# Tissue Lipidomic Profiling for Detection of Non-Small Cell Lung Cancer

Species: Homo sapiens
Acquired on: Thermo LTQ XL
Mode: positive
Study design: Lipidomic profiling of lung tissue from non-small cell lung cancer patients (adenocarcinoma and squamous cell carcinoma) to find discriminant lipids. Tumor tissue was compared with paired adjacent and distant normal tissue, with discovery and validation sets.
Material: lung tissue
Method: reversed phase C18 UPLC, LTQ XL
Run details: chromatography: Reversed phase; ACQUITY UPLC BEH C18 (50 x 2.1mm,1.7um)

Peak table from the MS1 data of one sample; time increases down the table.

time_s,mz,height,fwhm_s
278,368.4231,2.3e3,52
278,239.1630,2.1e3,31
278,150.1123,2.0e3,14
278,245.0979,1.9e3,24
278,53.5499,1.8e3,42
278,160.1799,1.7e3,28
278,382.3293,1.7e3,52
278,755.3880,1.6e3,28
278,121.0386,1.5e3,21
280,512.4627,1.2e4,14
280,288.9202,6.2e3,73
280,152.9470,3.9e3,31
280,388.3941,3.8e3,17
280,538.4776,3.4e3,17
280,408.2718,3.0e3,62
280,104.0699,2.7e3,19
280,502.3366,1.8e3,19
280,54.1040,1.7e3,19
283,512.4707,6.3e3,12
283,496.3177,3.9e3,144
283,227.1650,2.8e3,66
283,112.0859,1.9e3,38
283,366.2406,1.9e3,31
283,68.7809,1.8e3,71
283,436.3380,1.6e3,14
285,103.1301,4.8e4,153
285,429.3704,2.4e4,12
285,556.5249,7.8e3,9
285,338.3444,6.3e3,85
285,447.3792,4.9e3,9
285,443.4166,3.1e3,73
285,286.2364,3.0e3,59
285,400.2704,2.4e3,9
285,336.3246,2.3e3,35
285,358.3681,2.2e3,17
285,237.1477,2.0e3,17
285,128.1425,1.9e3,54
285,125.0700,1.9e3,17
285,197.3433,1.9e3,17
285,315.1235,1.6e3,24
